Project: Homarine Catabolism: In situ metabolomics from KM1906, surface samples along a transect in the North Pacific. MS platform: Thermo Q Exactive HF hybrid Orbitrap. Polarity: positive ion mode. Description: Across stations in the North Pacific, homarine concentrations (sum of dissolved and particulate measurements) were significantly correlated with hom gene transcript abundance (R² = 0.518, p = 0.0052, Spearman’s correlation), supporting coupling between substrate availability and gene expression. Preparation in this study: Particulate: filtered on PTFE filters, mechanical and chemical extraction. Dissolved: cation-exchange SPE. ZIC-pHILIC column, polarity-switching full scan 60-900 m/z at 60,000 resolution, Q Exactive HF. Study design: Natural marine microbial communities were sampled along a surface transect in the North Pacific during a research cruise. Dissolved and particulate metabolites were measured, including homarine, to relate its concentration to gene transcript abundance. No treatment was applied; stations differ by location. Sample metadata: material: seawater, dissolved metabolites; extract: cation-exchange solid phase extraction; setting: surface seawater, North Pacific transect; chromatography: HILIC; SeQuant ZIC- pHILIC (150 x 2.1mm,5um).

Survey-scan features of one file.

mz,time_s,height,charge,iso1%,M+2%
579.781,1069,1.6e4,-,-,-
70.041,1069,1.6e4,-,-,-
576.806,1069,1.5e4,-,-,-
97.051,1069,1.5e4,-,-,-
137.096,1069,1.5e4,-,-,-
793.766,1069,5.0e4,-,-,-
542.890,1069,3.7e4,-,-,-
341.862,1069,3.7e4,-,-,-
569.827,1069,3.4e4,-,-,-
352.937,1069,2.5e4,-,-,-
227.283,1069,2.0e4,-,-,-
124.040,1069,1.9e4,-,-,-
278.862,1070,5.9e4,-,-,-
547.846,1070,3.6e4,-,-,-
581.761,1070,3.1e4,-,-,-
258.930,1070,2.8e4,-,-,-
423.915,1070,1.9e4,-,-,-
182.027,1070,1.9e4,-,-,-
172.097,1070,1.9e4,-,-,-
808.631,1070,1.8e4,-,-,-
276.964,1070,1.7e4,-,-,-
539.844,1070,1.6e4,-,-,-
195.088,1070,1.5e4,-,-,-
140.107,1070,1.5e4,-,-,-
347.879,1071,7.1e4,-,-,-
344.929,1071,3.1e4,-,-,-
602.746,1071,3.0e4,-,-,-
562.719,1071,2.3e4,-,-,-
129.091,1071,1.7e4,-,-,-
77.039,1072,4.5e4,-,-,-
603.743,1072,2.0e4,-,-,-
366.911,1072,1.9e4,-,-,-
495.848,1072,1.6e4,-,-,-
399.347,1072,1.6e4,-,-,-
319.880,1073,3.3e4,-,-,-
520.355,1073,2.8e4,-,-,-
517.861,1073,2.5e4,-,-,-
363.844,1073,2.3e4,-,-,-
544.799,1073,2.0e4,-,-,-
89.060,1073,1.9e4,-,-,-
425.856,1073,1.9e4,-,-,-
230.175,1073,1.6e4,-,-,-
213.077,1073,1.6e4,-,-,-
322.826,1074,2.6e4,-,-,-
340.268,1074,1.9e4,-,-,-
344.808,1074,1.7e4,-,-,-
130.065,1074,1.5e4,-,-,-
403.874,1074,1.5e4,-,-,-
157.122,1074,1.5e4,-,-,-
382.888,1075,4.3e4,-,-,-
384.829,1075,3.3e4,-,-,-
562.809,1075,2.5e4,-,-,-
368.827,1075,1.7e4,-,-,-
127.087,1075,1.7e4,-,-,-
662.769,1076,2.4e4,-,-,-
584.791,1076,2.2e4,-,-,-
100.051,1076,1.6e4,-,-,-
93.041,1076,1.6e4,-,-,-
101.035,1076,1.5e4,-,-,-
416.373,1077,1.8e4,-,-,-
77.039,1078,3.5e4,-,-,-
480.817,1078,2.1e4,-,-,-
213.278,1079,1.8e4,-,-,-
124.041,1080,1.9e4,-,-,-
195.122,1080,1.6e4,-,-,-
174.113,1081,1.7e4,-,-,-
72.045,1081,1.5e4,-,-,-
241.003,1082,1.6e4,-,-,-
166.064,1082,1.7e4,-,-,-
297.960,1082,1.6e4,-,-,-
303.903,1084,1.9e4,-,-,-
157.122,1084,1.7e4,-,-,-
172.116,1084,1.7e4,-,-,-
124.051,1084,1.7e4,-,-,-
158.096,1084,1.6e4,-,-,-
202.933,1084,1.5e4,-,-,-
207.018,1085,2.2e4,-,-,-
296.918,1085,2.0e4,-,-,-
578.867,1085,1.7e4,-,-,-
447.347,1085,1.6e4,-,-,-
77.039,1087,4.1e4,-,-,-
300.928,1087,2.1e4,-,-,-
179.064,1087,1.5e4,-,-,-
101.079,1088,1.6e4,-,-,-
209.154,1089,1.8e4,-,-,-
104.107,1089,1.5e4,-,-,-
398.913,1090,2.1e4,-,-,-
157.086,1090,1.6e4,-,-,-
582.839,1090,1.5e4,-,-,-
469.938,1091,3.8e4,-,-,-
475.893,1091,2.3e4,-,-,-
124.051,1091,1.8e4,-,-,-
600.849,1092,1.6e4,-,-,-
504.861,1093,1.9e4,-,-,-
210.196,1094,1.5e4,-,-,-
227.278,1096,1.8e4,-,-,-
151.097,1096,1.6e4,-,-,-
484.835,1096,1.5e4,-,-,-
214.905,1096,1.5e4,-,-,-
185.154,1097,1.6e4,-,-,-
387.912,1097,2.3e4,-,-,-
420.832,1097,1.9e4,-,-,-
442.814,1097,1.8e4,-,-,-
138.091,1097,1.6e4,-,-,-
408.800,1098,3.4e4,-,-,-
462.854,1098,2.2e4,-,-,-
415.877,1098,2.0e4,-,-,-
464.796,1098,1.7e4,-,-,-
393.958,1099,1.5e4,-,-,-
89.060,1100,1.7e4,-,-,-
323.910,1102,1.8e4,-,-,-
444.895,1104,1.5e4,-,-,-
435.951,1106,1.5e4,-,-,-
120.056,1107,6.8e4,-,-,-
397.915,1107,3.9e4,-,-,-
107.061,1107,3.0e4,-,-,-
178.986,1107,2.9e4,-,-,-
213.077,1107,2.8e4,-,-,-
473.897,1107,2.3e4,-,-,-
106.065,1107,2.0e4,-,-,-
120.081,1107,2.0e4,-,-,-
179.064,1107,1.9e4,-,-,-
97.040,1108,6.7e4,-,-,-
85.051,1108,6.2e4,-,-,-
96.056,1108,5.5e4,-,-,-
123.055,1108,3.7e4,-,-,-
69.045,1108,3.4e4,-,-,-
97.051,1108,3.0e4,-,-,-
70.041,1108,2.4e4,-,-,-
86.097,1108,2.0e4,-,-,-
136.062,1108,1.9e4,-,-,-
144.081,1108,1.9e4,-,-,-
121.051,1108,1.9e4,-,-,-
108.056,1108,1.8e4,-,-,-
135.067,1108,1.6e4,-,-,-
266.915,1108,1.5e4,-,-,-
124.040,1109,2.2e4,-,-,-
123.081,1109,1.6e4,-,-,-
84.081,1110,1.9e4,-,-,-
108.045,1110,1.7e4,-,-,-
140.107,1110,1.6e4,-,-,-
312.040,1111,1.7e4,-,-,-
130.065,1111,1.7e4,-,-,-
462.147,1112,2.2e4,-,-,-
480.858,1112,1.8e4,-,-,-
133.097,1112,1.5e4,-,-,-
307.946,1112,2.0e4,-,-,-
159.149,1112,2.0e4,-,-,-
212.936,1112,1.9e4,-,-,-
117.066,1112,1.6e4,-,-,-
333.056,1113,1.6e4,-,-,-
316.188,1113,1.5e4,-,-,-
100.051,1114,1.9e4,-,-,-
186.952,1115,4.0e4,-,-,-
124.041,1115,2.1e4,-,-,-
172.097,1115,1.5e4,-,-,-
287.179,1115,1.5e4,-,-,-
197.017,1115,1.5e4,-,-,-
93.041,1115,1.5e4,-,-,-
172.116,1115,1.5e4,-,-,-
77.039,1116,5.1e4,-,-,-
84.045,1116,1.9e4,-,-,-
261.121,1116,1.6e4,-,-,-
182.027,1116,1.6e4,-,-,-
214.905,1116,1.6e4,-,-,-
193.002,1119,2.9e4,-,-,-
214.984,1119,2.1e4,-,-,-
166.064,1119,2.1e4,-,-,-
157.086,1119,1.8e4,-,-,-
123.081,1119,1.8e4,-,-,-
173.081,1119,1.6e4,-,-,-
356.279,1119,1.6e4,-,-,-
522.872,1120,1.9e4,-,-,-
298.902,1120,1.5e4,-,-,-
216.159,1121,1.6e4,-,-,-
166.050,1121,1.5e4,-,-,-
347.878,1122,1.5e4,-,-,-
180.982,1122,1.5e4,-,-,-
156.102,1122,1.5e4,-,-,-
151.097,1123,1.6e4,-,-,-
213.278,1123,1.5e4,-,-,-
249.185,1124,1.7e4,-,-,-
214.180,1124,1.6e4,-,-,-
304.937,1124,1.4e4,-,-,-
440.906,1125,2.1e4,-,-,-
370.982,1125,1.6e4,-,-,-
175.119,1126,4.9e4,-,-,-
195.122,1126,1.5e4,-,-,-
420.332,1127,1.9e4,-,-,-
335.978,1127,1.9e4,-,-,-
164.971,1129,1.8e4,-,-,-
124.041,1129,1.8e4,-,-,-
227.277,1130,1.6e4,-,-,-
362.928,1131,2.0e4,-,-,-
198.001,1132,1.9e4,-,-,-
176.962,1132,1.6e4,-,-,-
308.886,1132,1.4e4,-,-,-
191.128,1133,1.5e4,-,-,-
373.947,1135,1.5e4,-,-,-
84.045,1136,1.5e4,-,-,-
